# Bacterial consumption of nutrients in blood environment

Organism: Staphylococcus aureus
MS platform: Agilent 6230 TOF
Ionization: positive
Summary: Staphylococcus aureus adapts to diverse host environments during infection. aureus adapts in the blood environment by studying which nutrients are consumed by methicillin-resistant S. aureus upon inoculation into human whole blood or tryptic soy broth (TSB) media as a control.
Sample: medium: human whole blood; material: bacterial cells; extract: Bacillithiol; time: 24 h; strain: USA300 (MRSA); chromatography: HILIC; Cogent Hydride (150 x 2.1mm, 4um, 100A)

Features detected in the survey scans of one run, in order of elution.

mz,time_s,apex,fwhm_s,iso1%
234.111,1069,1.2e4,8,-
235.098,1071,1.6e4,52,-
154.070,1071,9.1e3,64,-
127.033,1072,5.2e4,350,-
249.100,1072,1.9e4,40,-
200.007,1073,2.1e4,10,-
337.055,1073,1.6e4,59,-
192.067,1074,1.4e4,17,-
149.578,1074,1.3e4,336,-
104.060,1074,9.3e3,30,-
299.092,1074,8.0e3,11,-
279.098,1075,1.5e4,29,-
221.067,1076,1.7e4,4,-
254.107,1076,9.8e3,23,-
145.008,1076,8.3e3,8,-
155.529,1076,8.1e3,27,-
171.089,1077,2.0e4,28,-
295.145,1077,2.0e4,27,-
236.112,1077,1.1e4,18,-
92.067,1078,1.5e4,14,-
132.074,1079,2.7e4,13,-
200.022,1079,2.1e4,7,-
316.978,1079,8.5e3,65,-
322.189,1080,1.7e4,25,-
147.002,1080,1.0e4,113,-
277.102,1081,1.2e4,41,-
212.101,1081,9.5e3,32,-
173.031,1082,2.8e4,34,-
198.110,1082,2.3e4,78,-
248.085,1082,1.5e4,35,-
199.127,1082,8.1e3,19,-
249.105,1083,1.9e4,7,-
112.552,1084,1.8e4,366,-
280.175,1085,1.1e4,9,-
188.127,1087,1.0e4,37,-
240.120,1087,8.5e3,14,-
232.106,1088,1.8e4,43,-
182.091,1090,1.9e4,21,-
240.124,1090,9.9e3,14,-
266.105,1090,8.6e3,12,-
362.982,1090,8.4e3,22,-
215.111,1091,2.5e4,138,-
182.992,1091,2.3e4,456,-
293.120,1091,2.3e4,21,-
307.114,1091,1.6e4,10,-
299.092,1091,8.7e3,9,-
321.029,1092,1.0e4,43,-
189.061,1093,1.0e4,21,-
297.150,1093,9.0e3,10,-
278.208,1094,1.8e4,20,-
322.184,1094,1.5e4,7,-
200.051,1095,1.4e4,11,-
276.091,1095,9.9e3,67,-
104.062,1096,8.6e3,5,-
127.037,1097,4.9e4,9,-
279.104,1097,1.4e4,31,-
159.011,1098,2.6e4,62,-
170.074,1098,1.5e4,44,-
252.126,1098,1.5e4,83,-
285.110,1099,1.6e4,67,-
142.072,1099,1.1e4,10,-
172.086,1100,1.1e4,29,-
272.099,1101,1.2e4,26,-
178.119,1101,9.6e3,10,-
145.007,1101,8.0e3,24,-
249.104,1102,2.0e4,22,-
281.123,1102,1.1e4,23,-
216.081,1102,9.7e3,11,-
233.076,1103,1.8e4,79,-
224.105,1103,1.0e4,15,-
307.112,1104,1.5e4,12,-
413.225,1104,8.2e3,324,-
235.102,1105,1.5e4,11,-
293.172,1105,1.4e4,19,-
297.137,1106,9.5e3,8,-
297.150,1107,9.9e3,11,-
273.081,1108,1.2e4,36,-
108.106,1108,9.4e3,63,-
362.977,1108,9.2e3,24,-
293.116,1109,2.0e4,9,-
219.058,1109,1.0e4,12,-
200.007,1111,2.1e4,59,-
205.059,1111,1.6e4,11,-
200.052,1111,1.5e4,37,-
199.092,1111,1.3e4,16,-
172.089,1111,1.2e4,7,-
254.110,1111,1.1e4,40,-
175.034,1111,1.1e4,20,-
212.106,1111,8.5e3,14,-
322.189,1112,1.7e4,27,-
92.066,1112,1.6e4,30,-
192.071,1112,1.4e4,39,-
281.127,1112,1.1e4,15,-
234.112,1113,1.4e4,54,-
145.003,1113,8.6e3,38,-
104.058,1113,8.5e3,28,-
272.098,1114,1.3e4,12,-
280.169,1114,1.2e4,22,-
297.154,1114,1.1e4,7,-
276.992,1114,9.5e3,28,-
224.102,1114,9.2e3,68,-
219.055,1115,1.0e4,7,-
240.124,1115,9.5e3,51,-
307.115,1116,1.7e4,84,-
279.105,1117,1.3e4,6,-
329.157,1117,8.2e3,78,-
322.184,1118,1.5e4,28,-
235.100,1118,1.5e4,17,-
173.031,1119,3.0e4,25,-
241.090,1122,3.6e4,17,-
189.061,1122,1.0e4,32,-
297.140,1123,9.9e3,12,-
170.073,1124,1.5e4,35,-
273.076,1124,1.0e4,13,-
313.158,1124,9.9e3,14,-
150.571,1124,8.3e3,80,-
248.087,1125,1.5e4,13,-
132.080,1126,3.0e4,68,-
278.205,1126,1.5e4,12,-
362.979,1126,8.5e3,46,-
299.096,1126,8.0e3,11,-
175.036,1127,1.0e4,10,-
319.137,1127,9.3e3,62,-
276.994,1127,8.4e3,7,-
182.094,1128,2.0e4,16,-
266.105,1130,8.3e3,17,-
280.170,1131,1.2e4,16,-
278.142,1131,9.1e3,14,-
145.008,1131,8.3e3,17,-
228.100,1132,2.9e4,6,-
142.070,1132,1.2e4,13,-
297.155,1132,1.1e4,7,-
313.160,1132,8.9e3,5,-
108.106,1133,9.1e3,60,-
199.083,1134,1.0e4,11,-
241.092,1135,3.6e4,14,-
322.190,1136,1.5e4,7,-
281.130,1136,1.2e4,10,-
236.112,1137,9.3e3,7,-
319.139,1138,8.2e3,9,-
206.155,1139,4.4e4,191,28
285.112,1139,1.6e4,14,-
185.597,1139,1.2e4,35,-
92.067,1140,1.6e4,19,-
205.057,1141,1.8e4,57,-
192.063,1142,1.3e4,14,-
277.108,1142,1.2e4,11,-
276.991,1142,9.3e3,31,-
269.117,1143,5.2e4,25,-
132.105,1143,1.8e4,13,-
278.214,1143,1.4e4,55,-
219.056,1143,1.1e4,134,-
279.109,1145,1.3e4,26,-
132.074,1146,2.7e4,13,-
159.011,1147,2.3e4,20,-
195.097,1150,3.8e4,41,-
192.072,1150,1.3e4,8,-
295.156,1152,3.5e4,11,-
215.115,1152,2.6e4,57,-
273.082,1152,1.1e4,28,-
196.094,1153,1.6e4,85,-
305.114,1153,1.1e4,6,-
325.154,1153,7.9e3,35,-
337.055,1154,1.3e4,26,-
92.067,1155,1.5e4,18,-
279.111,1155,1.4e4,6,-
189.063,1155,8.8e3,13,-
321.028,1155,8.6e3,30,-
182.098,1158,2.0e4,10,-
254.112,1158,1.0e4,18,-
189.061,1158,8.5e3,16,-
322.185,1159,1.7e4,21,-
200.052,1159,1.5e4,25,-
104.058,1159,1.0e4,40,-
329.157,1160,8.9e3,65,-
241.091,1161,3.6e4,55,-
234.114,1161,1.2e4,10,-
327.123,1161,1.1e4,8,-
285.113,1162,1.5e4,29,-
77.509,1162,9.5e3,325,-
266.111,1162,8.0e3,31,-
276.095,1163,9.1e3,17,-
293.131,1164,1.9e4,7,-
240.122,1164,8.9e3,5,-
199.127,1164,8.2e3,46,-
192.072,1165,1.3e4,9,-
325.151,1165,8.6e3,16,-
256.110,1165,7.9e3,8,-
270.114,1166,1.3e4,29,-
277.109,1166,1.2e4,24,-
272.100,1167,1.2e4,56,-
147.003,1167,8.2e3,6,-
224.107,1167,8.1e3,10,-
200.007,1170,2.0e4,25,-
182.095,1170,2.0e4,13,-
285.110,1170,1.6e4,11,-
142.070,1170,1.1e4,39,-
252.988,1170,9.6e3,8,-
323.159,1170,8.8e3,13,-
246.066,1171,2.4e4,82,-
